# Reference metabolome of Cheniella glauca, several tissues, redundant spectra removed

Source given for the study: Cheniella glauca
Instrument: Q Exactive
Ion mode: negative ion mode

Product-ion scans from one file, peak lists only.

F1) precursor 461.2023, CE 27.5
59.0125 100
71.0125 100
72.9918 17
79.9433 10
83.0126 11
85.0280 17
87.0076 14
89.0231 86
93.0331 10
101.0232 43
110.1120 11
113.0235 39
119.0338 32
123.0073 15
125.0233 19
128.0337 14
137.0232 21
138.0678 11
153.0916 25
161.0446 30
163.0044 10
165.0560 12
169.0131 19
179.0567 11
221.1172 34
239.1274 17
258.7890 10
329.1140 14
363.0967 19
401.1794 14
423.0927 12

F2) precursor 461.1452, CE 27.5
79.0176 9
91.0542 3
93.0333 5
111.0440 4
119.0491 27
124.0157 1
125.0232 3
135.0441 16
145.0286 1
149.9954 2
150.0315 2
151.0392 2
164.0470 2
168.0055 4
178.0265 1
179.0341 37
180.0378 2
192.0425 2
193.0497 3
197.0450 2
205.0499 6
224.0323 1
299.0922 100
300.0958 10
461.1494 25

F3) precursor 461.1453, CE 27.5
79.0176 10
91.0540 2
93.0333 5
111.0440 3
119.0491 34
120.0525 2
123.0077 3
125.0235 3
135.0441 15
147.0440 2
151.0029 2
151.0391 2
161.0596 2
164.0469 1
169.0133 5
179.0341 31
180.0380 1
193.0493 3
197.0442 2
205.0501 4
299.0921 100
300.0955 9
341.1012 1

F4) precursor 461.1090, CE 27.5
59.0125 15
69.0332 5
71.0125 5
72.9918 3
73.0280 2
83.0125 3
85.0282 2
95.0125 2
97.0282 4
101.0230 3
108.0202 2
109.0280 2
119.0489 2
123.0077 9
124.0156 22
125.0234 64
135.0438 2
137.0230 3
147.0440 5
149.9949 39
151.0032 4
163.0389 2
168.0055 70
169.0129 7
179.0337 3
203.0334 3
225.1122 2
299.0551 2
299.0923 2
313.0559 2
314.0424 3
315.0491 3
315.1801 2
417.1551 5
443.0963 4
461.1074 100

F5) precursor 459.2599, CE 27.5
59.0125 100
60.0159 1
71.0125 6
89.0231 9
101.0234 3
113.0232 3
119.0339 4
121.0284 4
161.0449 1
179.0553 4
399.2393 1
401.0872 2
459.2617 1

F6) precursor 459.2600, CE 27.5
59.0125 100
60.0159 1
71.0125 8
73.0282 3
83.0125 1
85.0282 3
89.0231 5
99.0074 2
101.0232 6
113.0234 3
149.0446 2
161.0446 5
195.1381 1
223.1333 12
253.0927 2
255.0661 1
283.0622 1
399.2386 12
400.2428 1

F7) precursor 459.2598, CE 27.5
59.0125 100
60.0158 1
71.0125 5
73.0281 2
85.0282 2
89.0229 2
101.0231 4
113.0232 2
145.0286 1
161.0444 5
297.1126 4
399.2384 12
400.2423 1

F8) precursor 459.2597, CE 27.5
57.0333 1
59.0125 100
71.0125 21
73.0283 5
83.0126 2
85.0282 8
89.0233 1
95.0127 1
99.0075 3
101.0231 13
113.0232 9
121.0285 3
143.0342 1
152.0342 2
159.0288 3
161.0446 29
205.0354 1
219.1760 1
237.1856 4
399.2392 5
401.0898 1

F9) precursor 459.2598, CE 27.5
59.0125 100
71.0125 6
73.0283 2
85.0281 2
89.0231 4
101.0230 4
113.0230 3
119.0341 1
161.0445 5
399.2383 5

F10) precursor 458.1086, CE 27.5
59.0125 18
72.9918 66
93.0333 22
107.0490 14
117.0334 12
119.0491 11
121.0284 20
132.0447 7
133.0285 10
134.0361 11
135.0440 13
144.0444 48
145.0285 50
147.0443 7
149.0594 7
156.0443 8
160.0395 12
161.0234 14
163.0392 7
165.0547 40
174.0551 20
175.0392 9
179.0344 10
184.0396 31
193.0500 11
202.0502 45
204.0656 8
209.0966 11
255.0506 64
294.0623 12
312.0719 9
350.1018 7
357.0978 14
368.1136 10
440.0993 22
458.1094 100

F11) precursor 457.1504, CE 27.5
59.0125 17
71.0125 3
85.0282 1
89.0232 2
101.0231 2
113.0236 1
117.0334 26
119.0491 12
125.0233 1
130.0413 5
131.0491 17
134.0363 1
145.0285 100
146.0318 4
147.0443 1
149.0598 14
161.0447 2
163.0392 8
169.0132 2
307.0821 31
308.0858 2
457.1505 20

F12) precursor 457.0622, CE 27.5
59.0126 20
72.9918 97
93.0334 24
95.0126 23
103.0025 92
109.0283 63
111.0076 33
121.0285 20
123.0077 69
123.0442 26
124.0160 16
125.0235 62
137.0235 36
139.0028 31
139.0394 26
146.9926 60
151.0028 19
151.0393 31
163.0395 27
165.0549 68
167.0343 24
169.0130 19
179.0342 46
181.0499 46
193.0504 16
197.0450 100
255.0509 98
269.0305 16
271.0461 23
287.0403 36
288.0481 19
405.0453 21
407.0610 32
421.0424 21
423.0571 22
457.0622 37

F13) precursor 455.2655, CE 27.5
63.9610 10
68.9967 6
79.9560 3
81.0333 9
91.0542 6
93.0333 3
95.0126 16
95.0489 5
107.0490 17
108.0206 3
109.0286 6
119.0491 18
121.0282 4
121.0646 9
122.0365 5
123.0441 4
133.0644 6
135.0440 100
136.0478 4
137.0597 31
147.0440 16
150.0311 4
150.0676 4
163.0384 5
179.0157 6
180.0244 7
181.0316 4
182.0578 8
212.0141 14
261.1849 3
293.1568 7
294.1652 32
295.1701 4
326.1553 90
327.1586 11
455.2645 4

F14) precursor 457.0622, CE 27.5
59.0125 6
71.0125 6
72.9918 16
87.0074 5
93.0337 5
95.0123 5
100.9868 5
103.0025 37
109.0282 7
111.0074 5
119.0487 5
121.0281 4
123.0076 10
123.0438 4
124.0155 8
125.0233 100
135.0442 5
137.0237 8
139.0030 6
139.0385 6
141.0185 9
146.9925 10
149.0230 7
151.0026 4
151.0391 5
163.0391 7
169.0132 13
179.0342 6
197.0444 7
255.0502 4
331.0471 5
333.0616 10
406.0550 11
421.0413 12
423.0566 20
457.0652 5

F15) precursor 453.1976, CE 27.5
59.0125 73
69.9451 3
69.9493 5
71.0125 54
72.9918 5
73.0281 16
83.0126 11
85.0282 19
89.0233 11
95.0128 3
97.0284 2
99.0075 5
101.0232 33
109.0283 2
113.0233 20
119.0337 6
124.0155 2
125.0235 13
137.0238 3
139.0023 3
143.0335 2
159.0291 5
161.0446 27
163.0021 2
163.0604 3
165.0182 3
168.0057 3
169.0134 9
211.0226 2
247.1184 49
248.1214 3
271.0456 4
313.0567 2
327.0500 3
393.1765 100
394.1781 9

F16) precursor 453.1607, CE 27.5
57.0332 23
58.0047 3
59.0125 70
71.0125 49
72.9918 4
73.0282 40
79.0538 3
83.0126 12
85.0280 8
87.0073 3
89.0231 33
97.0282 3
97.0645 3
99.0439 13
101.0231 43
113.0231 15
113.0597 5
119.0340 10
123.0071 3
123.0441 15
125.0233 10
131.0337 4
139.0027 2
139.0388 4
141.0549 4
161.0447 16
169.0132 5
179.0546 5
263.0760 4
309.1188 100
310.1233 3
323.0972 3
351.1291 61
352.1326 3
391.1611 14
453.1598 80

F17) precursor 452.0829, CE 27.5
59.0124 1
71.0125 4
83.0125 1
85.0283 1
95.0125 1
101.0231 1
107.0126 5
108.0205 12
123.0076 5
125.0233 31
138.0186 100
139.0035 1
139.0222 3
140.0102 1
151.0027 4
168.0057 2
169.0133 44
170.0166 1
209.1181 2
211.0240 2
271.0457 1
313.0563 70
314.0595 5
452.0828 34

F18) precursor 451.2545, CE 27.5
55.0175 8
57.0332 5
58.0046 2
59.0125 39
69.0333 2
71.0125 70
72.9918 4
73.0282 37
75.0074 2
81.0332 1
83.0125 16
85.0282 35
85.9997 3
87.0075 5
89.0231 17
95.0126 5
97.0283 4
99.0076 15
101.0232 74
111.0077 3
113.0233 26
115.0389 2
125.0233 6
129.0183 2
131.0337 4
143.0340 4
149.0446 2
159.0288 4
161.0446 26
191.0555 1
205.0350 1
233.0658 5
319.2123 100
320.2157 8
363.2022 2
451.2545 100

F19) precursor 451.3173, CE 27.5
59.0125 100
62.9629 3
78.9578 7
80.9732 4
81.0333 4
83.0489 13
121.0283 1
307.2384 1
357.1754 1
387.1877 2
391.2964 39
392.2993 5

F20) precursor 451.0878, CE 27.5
59.0123 8
71.0126 6
72.9918 83
93.0333 28
103.0024 16
107.0489 18
109.0282 9
117.0334 14
119.0489 8
121.0285 15
123.0074 6
123.0440 10
125.0232 7
133.0285 24
135.0440 16
137.0232 9
145.0285 65
146.9924 11
147.0442 7
149.0234 10
149.0597 11
161.0236 17
163.0390 11
165.0548 69
177.0185 25
179.0341 33
193.0499 18
197.0446 10
221.0442 7
255.0505 100
256.0537 7
267.0506 22
311.0403 29
401.0869 17
417.0818 14
451.0875 19

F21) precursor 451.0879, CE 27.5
59.0126 11
71.0125 10
72.9918 67
87.0076 7
93.0333 22
103.0024 20
107.0492 18
109.0283 9
117.0334 12
121.0284 14
123.0079 9
123.0440 8
125.0236 12
133.0285 21
135.0442 18
137.0235 9
145.0286 66
146.9925 14
149.0233 10
149.0598 10
151.0391 8
161.0235 29
163.0392 15
165.0549 71
177.0184 31
179.0342 27
181.0498 9
193.0500 22
197.0448 17
255.0508 100
256.0546 7
267.0505 20
311.0410 28
401.0870 25
417.0826 12
451.0882 15

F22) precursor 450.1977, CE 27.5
57.0333 1
59.0125 8
61.0167 1
61.9870 100
71.0125 3
101.0230 1
161.0447 1
167.0343 1
209.0456 1
225.1489 5
226.1523 9
227.1545 4
228.1566 4
272.0286 1
303.0356 1
317.0264 2
331.0826 2
415.1626 1

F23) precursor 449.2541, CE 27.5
59.0125 2
78.9577 5
117.0335 2
133.0284 19
134.0366 5
135.0441 30
136.0473 1
137.0231 3
152.9950 6
161.0234 100
162.0269 5
178.0262 1
179.0339 10
287.2227 10
288.2258 1
302.0345 1
431.2433 3
449.2542 64

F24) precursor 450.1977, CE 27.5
57.0333 1
59.0125 8
61.0167 1
61.9870 100
71.0125 3
101.0230 1
161.0447 1
167.0343 1
209.0456 1
225.1489 5
226.1523 9
227.1545 4
228.1566 4
272.0286 1
303.0356 1
317.0264 2
331.0826 2
415.1626 1

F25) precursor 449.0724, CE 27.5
107.0127 6
109.0285 5
109.9998 8
111.0078 5
123.0076 4
139.0028 10
151.0031 14
152.0104 6
165.9893 8
178.9982 10
199.0394 5
227.0345 24
228.0382 14
229.0394 12
242.0219 5
243.0287 9
255.0297 22
256.0331 19
257.0355 25
270.0164 8
271.0247 46
272.0313 13
273.0359 8
284.0337 11
285.0368 14
286.0388 26
287.0190 21
288.0263 10
299.0197 27
300.0258 5
301.0335 7
302.0342 11
303.0398 7
316.0221 96
317.0292 33
449.0673 100

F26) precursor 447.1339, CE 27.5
59.0125 1
62.9627 1
71.0615 1
78.9577 42
96.9684 3
121.0284 1
148.9999 19
150.0030 1
151.0030 1
152.9951 1
158.9242 2
179.0105 3
205.1589 1
243.0293 1
255.0297 2
267.1156 1
271.0247 3
300.0272 6
301.0351 5
417.1259 1
431.1031 3
432.1080 1
447.1344 100

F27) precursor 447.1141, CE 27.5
59.0125 3
71.0126 7
73.0281 2
85.0282 4
89.0231 2
95.0125 2
99.0077 3
101.0233 4
108.0205 62
109.0285 17
113.0232 2
123.0077 2
151.0390 2
152.0105 100
153.0152 4
161.0445 2
163.0391 4
169.0132 1
447.1142 71

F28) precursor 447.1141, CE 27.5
59.0126 3
71.0125 7
71.0636 1
73.0282 2
85.0282 4
89.0231 1
95.0127 2
99.0075 3
101.0232 3
108.0205 52
109.0287 12
113.0232 3
135.0438 1
151.0391 1
152.0105 100
153.0143 4
161.0442 2
163.0383 3
177.0175 1
447.1142 94

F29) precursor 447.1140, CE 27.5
59.0125 3
71.0125 7
73.0281 2
85.0282 4
89.0231 1
95.0126 1
99.0075 3
101.0232 3
105.0180 1
108.0205 54
109.0285 17
113.0232 3
123.0077 1
151.0390 2
152.0105 98
153.0162 4
161.0446 2
163.0391 3
271.0821 1
315.0721 1
447.1140 100

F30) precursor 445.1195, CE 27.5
59.0125 7
71.0126 2
75.0074 69
87.0077 1
89.0232 4
101.0234 2
103.0025 100
104.0060 1
104.0341 7
105.0184 1
108.0204 2
109.0284 2
113.0231 1
119.0339 2
135.0287 2
152.0107 2
153.0180 2
179.0552 4
315.0716 3
327.0363 1
341.1084 11
409.0400 1

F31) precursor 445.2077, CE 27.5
57.0333 5
59.0125 100
60.0158 2
71.0125 15
73.0282 2
83.0126 3
85.0281 4
89.0231 19
95.0489 1
97.0283 1
97.0645 2
101.0230 18
113.0231 7
119.0340 11
123.0443 4
125.0232 5
143.0340 2
147.0802 2
149.0961 2
151.1115 2
161.0445 17
173.0441 2
177.1263 2
179.0553 7
179.1069 55
180.1099 3
187.1125 5
203.1065 1
205.1226 51
206.1260 5
223.1335 15
237.1485 2
265.1440 4
271.0609 4
289.0722 8
341.1596 3

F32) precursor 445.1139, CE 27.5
59.0124 2
71.0125 1
81.0333 1
95.0126 1
108.0205 100
109.0285 26
121.0282 1
133.0284 1
135.0078 1
147.0444 3
152.0105 69
153.0184 23
161.0236 1
163.0390 1
165.0185 1
183.0805 2
197.0602 1
210.0683 1
211.0757 4
239.0709 9
241.0138 1
269.0448 1
270.0174 1
271.0253 2
298.0482 1
299.0195 2
299.0562 1
445.1141 70

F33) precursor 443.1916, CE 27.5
57.0330 1
58.0046 1
59.0125 25
71.0125 23
72.9917 3
73.0280 4
76.0316 1
83.0123 2
85.0282 7
87.0073 1
89.0231 14
95.0125 2
99.0074 2
101.0231 18
111.0436 1
113.0232 8
113.9303 1
119.0107 1
119.0340 7
119.0491 2
161.0449 1
163.0387 3
189.0711 1
189.1276 1
443.1916 100

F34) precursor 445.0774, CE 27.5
63.0226 2
65.0020 3
83.0125 3
93.0333 8
107.0125 7
125.0234 5
137.0234 16
145.0285 3
151.0027 25
161.0234 5
163.0392 4
169.0133 3
175.0395 3
178.9977 13
189.0182 3
191.0344 2
203.0343 2
227.0342 3
231.0295 1
241.0504 1
243.0294 1
269.0458 2
285.0409 1
295.0246 7
296.0327 2
297.0402 7
301.0346 4
311.0201 2
313.0353 7
323.0193 10
327.0145 7
341.0301 22
342.0335 2
355.0470 2
373.0553 2
445.0771 100

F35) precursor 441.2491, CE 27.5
59.0125 100
71.0125 8
73.0283 1
83.0126 1
85.0282 2
95.0127 1
101.0232 2
113.0233 2
123.0807 1
125.0235 1
161.0446 3
203.0560 1
219.1744 2
221.1540 3
237.1855 15
405.0458 2

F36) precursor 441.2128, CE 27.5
57.0332 2
59.0125 100
61.9870 1
71.0126 6
72.9919 3
73.0283 1
85.0284 2
89.0232 3
95.0127 2
101.0235 2
103.0027 2
109.0285 2
113.0235 3
125.0236 5
135.0801 1
137.0235 1
137.0967 1
151.0028 1
160.0885 3
161.0449 3
161.0962 1
163.0391 2
164.0469 4
165.0548 1
169.0136 6
177.1279 3
179.0560 2
189.1278 11
201.1283 5
204.1154 2
219.1384 76
220.1421 6
235.0742 2
279.0646 2
289.0727 3
405.0457 5

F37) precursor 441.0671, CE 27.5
69.0332 11
72.9918 50
87.0074 5
93.0332 21
95.0126 48
97.0281 13
103.0023 10
107.0490 18
109.0283 7
111.0077 9
119.0490 6
120.9918 6
123.0076 48
123.0440 13
125.0234 16
135.0441 19
139.0026 13
141.0182 7
147.0440 8
151.0027 47
163.0391 36
165.0548 40
166.9977 5
179.0340 14
181.0495 7
185.0602 14
191.0334 9
193.0500 8
213.0548 33
255.0501 23
257.0464 8
315.0504 7
405.0459 100
406.0482 11
423.0551 5
441.0676 15

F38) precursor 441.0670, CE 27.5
59.0124 29
69.0331 7
71.0125 16
72.9918 26
73.0282 7
83.0125 10
85.0281 7
93.0334 12
95.0126 32
97.0282 12
99.0075 5
101.0232 20
103.0026 4
107.0493 9
113.0230 9
123.0077 34
125.0229 9
135.0442 14
139.0023 7
141.0186 7
147.0436 4
151.0025 25
161.0445 5
163.0391 24
165.0549 19
179.0343 9
185.0600 8
191.0347 6
193.0497 4
213.0549 22
235.1180 30
255.0502 16
381.1761 36
405.0458 100
406.0491 10
441.0664 8

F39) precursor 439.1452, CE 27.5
57.0333 19
59.0125 76
70.0366 12
71.0125 55
72.9918 6
73.0282 52
83.0123 18
85.0281 8
89.0231 28
95.0126 7
99.0438 11
101.0232 52
111.0074 6
113.0233 18
119.0337 14
123.0076 11
123.0440 16
124.0157 8
125.0233 77
127.0026 5
131.0338 5
139.0024 11
151.0027 4
161.0447 15
165.0543 7
166.9977 21
168.0057 4
169.0134 33
182.9925 5
255.0503 11
295.1031 100
296.1059 5
313.0560 10
337.1139 62
377.1470 14
439.1451 84

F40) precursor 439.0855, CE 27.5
78.9577 44
96.9684 100
439.0845 1
